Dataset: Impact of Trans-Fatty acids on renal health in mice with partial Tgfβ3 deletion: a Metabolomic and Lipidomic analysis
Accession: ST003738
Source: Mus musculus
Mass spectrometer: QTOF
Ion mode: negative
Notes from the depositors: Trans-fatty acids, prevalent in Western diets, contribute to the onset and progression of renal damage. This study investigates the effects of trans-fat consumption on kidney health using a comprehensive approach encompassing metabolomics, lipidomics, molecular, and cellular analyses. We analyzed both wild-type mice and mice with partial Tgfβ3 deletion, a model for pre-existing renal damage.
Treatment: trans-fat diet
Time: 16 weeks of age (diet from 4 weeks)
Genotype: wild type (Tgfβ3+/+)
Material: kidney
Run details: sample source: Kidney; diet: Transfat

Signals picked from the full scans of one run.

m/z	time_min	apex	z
845.550	17.38	3.6e3	-
765.578	17.38	1.2e3	-
121.029	17.38	1.2e3	-
847.653	17.40	1.9e3	-
818.640	17.41	2.2e3	-
224.965	17.41	1.7e3	-
1053.148	17.41	1.6e3	-
213.015	17.43	9.6e2	-
870.665	17.43	9.5e2	1
885.625	17.43	9.0e2	-
907.614	17.46	1.3e3	-
1028.122	17.48	9.1e2	-
339.988	17.50	1.3e3	-
858.525	17.51	2.2e3	-
848.655	17.51	1.1e3	-
991.633	17.53	1.4e3	-
329.029	17.53	8.9e2	-
499.968	17.53	8.8e2	-
923.646	17.55	3.7e3	-
746.525	17.55	3.4e3	-
619.586	17.55	1.2e3	-
967.101	17.55	1.2e3	-
743.448	17.55	1.0e3	-
1052.149	17.56	2.4e3	-
618.583	17.56	1.9e3	-
533.021	17.56	1.1e3	-
800.955	17.56	9.2e2	-
225.007	17.56	9.1e2	-
61.989	17.56	8.7e2	-
797.550	17.58	1.4e3	-
734.559	17.58	9.6e2	-
1022.180	17.58	9.6e2	1
129.868	17.58	9.1e2	-
255.010	17.58	9.1e2	-
733.578	17.60	2.2e3	-
355.029	17.60	1.9e3	-
859.528	17.60	1.2e3	-
820.587	17.60	1.0e3	-
864.539	17.60	9.5e2	-
844.683	17.61	2.9e3	1
373.954	17.61	2.5e3	1
447.977	17.61	1.3e3	-
1041.124	17.61	1.3e3	-
1043.120	17.61	1.1e3	-
960.605	17.63	2.6e3	1
890.692	17.63	2.5e3	1
1038.155	17.63	1.0e3	-
320.887	17.65	8.8e2	-
796.550	17.66	2.2e3	-
848.430	17.66	1.6e3	1
829.505	17.66	1.2e3	-
926.511	17.66	1.1e3	-
924.648	17.68	2.2e3	-
878.512	17.68	1.2e3	-
730.570	17.70	2.5e3	-
858.459	17.70	1.3e3	1
838.400	17.70	1.2e3	-
97.932	17.70	8.8e2	-
137.898	17.71	1.1e3	-
926.603	17.71	1.0e3	-
755.504	17.75	3.4e3	1
846.560	17.75	2.5e3	-
860.618	17.75	1.5e3	-
737.592	17.75	1.3e3	-
1180.791	17.75	1.3e3	1
786.448	17.76	1.8e3	1
148.901	17.76	1.1e3	-
110.978	17.78	1.4e3	-
652.589	17.78	1.1e3	-
68.996	17.78	1.1e3	-
914.551	17.78	1.1e3	-
768.538	17.78	1.0e3	-
796.478	17.80	2.0e3	1
209.928	17.80	9.0e2	-
680.575	17.81	3.4e3	-
707.594	17.81	2.7e3	1
758.591	17.81	2.1e3	1
847.564	17.81	1.4e3	-
204.982	17.81	1.4e3	-
225.007	17.81	1.2e3	-
373.045	17.81	1.1e3	-
642.960	17.81	8.8e2	-
790.545	17.83	2.8e3	-
772.540	17.83	2.3e3	-
681.508	17.83	1.2e3	-
1074.926	17.83	1.1e3	-
816.399	17.85	3.3e3	-
791.528	17.85	2.9e3	-
743.455	17.85	2.0e3	1
753.506	17.85	1.9e3	-
420.842	17.85	1.3e3	-
772.458	17.85	1.1e3	-
644.598	17.85	1.1e3	-
74.991	17.85	9.7e2	-
832.462	17.85	9.1e2	-
689.536	17.86	2.3e3	1
1050.939	17.86	1.4e3	-
777.509	17.86	1.4e3	-
294.182	17.86	9.6e2	-
679.507	17.88	3.0e3	1
1030.932	17.88	2.3e3	1
268.982	17.88	8.7e2	-
806.506	17.90	3.8e3	1
792.534	17.90	1.4e3	-
848.510	17.90	1.1e3	-
61.989	17.90	1.1e3	-
1138.920	17.90	9.4e2	-
754.508	17.90	9.0e2	-
812.453	17.91	1.7e3	-
817.402	17.91	1.6e3	1
956.610	17.93	1.5e3	1
911.646	17.95	1.4e3	-
176.951	17.95	1.1e3	-
946.500	17.95	8.9e2	-
780.584	17.96	2.8e3	1
867.630	17.96	2.7e3	1
710.630	17.96	2.3e3	1
842.669	17.96	1.2e3	-
793.615	18.00	3.6e3	-
934.614	18.00	9.3e2	-
874.697	18.01	3.5e3	-
140.900	18.01	1.1e3	-
845.664	18.05	1.5e3	-
794.616	18.05	1.1e3	-
864.682	18.05	1.0e3	-
381.233	18.06	8.9e2	-
803.574	18.08	1.6e3	-
876.623	18.10	3.8e3	1
754.574	18.10	2.9e3	1
901.652	18.10	2.1e3	-
821.630	18.10	1.6e3	-
962.609	18.10	1.3e3	1
755.077	18.10	1.2e3	2
165.938	18.10	1.1e3	-
68.996	18.11	1.1e3	-
1044.569	18.11	1.1e3	-
823.629	18.13	8.9e2	-
976.584	18.15	1.7e3	-
772.583	18.15	1.5e3	-
968.635	18.16	2.7e3	1
1051.151	18.16	2.4e3	-
1070.701	18.16	1.8e3	1
1036.622	18.16	1.4e3	-
961.616	18.16	1.3e3	-
681.057	18.16	9.6e2	-
860.538	18.16	9.4e2	-
294.182	18.16	9.0e2	-
199.900	18.18	1.7e3	-
884.632	18.18	1.4e3	-
1029.602	18.18	1.0e3	1
822.630	18.18	9.9e2	-
829.095	18.18	9.0e2	-
977.588	18.20	1.5e3	1
250.145	18.20	8.7e2	-
839.566	18.21	2.2e3	-
1103.605	18.21	1.0e3	-
148.901	18.21	8.8e2	-
235.943	18.23	2.7e3	-
771.638	18.23	2.4e3	1
863.684	18.23	1.4e3	-
967.101	18.23	9.6e2	-
1035.619	18.25	2.4e3	-
872.682	18.25	2.2e3	1
459.002	18.26	1.3e3	-
902.113	18.26	1.2e3	-
826.676	18.26	1.1e3	1
904.112	18.26	9.1e2	-
1050.150	18.28	2.8e3	-
766.401	18.28	8.9e2	-
1043.120	18.30	1.3e3	-
776.429	18.30	1.3e3	-
968.101	18.30	1.1e3	-
1051.942	18.30	1.0e3	-
848.653	18.30	1.0e3	-
769.498	18.30	8.8e2	-
1038.156	18.30	8.7e2	-
861.673	18.31	9.5e2	-
777.522	18.33	1.9e3	-
746.590	18.33	9.9e2	-
767.492	18.35	1.2e3	-
1022.176	18.35	9.5e2	-
220.978	18.36	2.4e3	-
903.113	18.36	1.0e3	-
695.593	18.36	9.8e2	-
826.444	18.40	3.1e3	1
807.520	18.40	2.4e3	-
812.467	18.40	1.2e3	-
295.991	18.40	8.7e2	-
822.498	18.41	9.6e2	-
1054.146	18.41	9.6e2	-
816.416	18.43	2.3e3	1
836.473	18.43	2.0e3	1
225.006	18.43	8.8e2	-
748.540	18.45	2.9e3	1
734.591	18.45	2.8e3	1
620.598	18.45	2.0e3	1
797.653	18.45	1.7e3	-
752.546	18.45	1.2e3	-
909.641	18.46	2.9e3	1
818.629	18.46	1.9e3	-
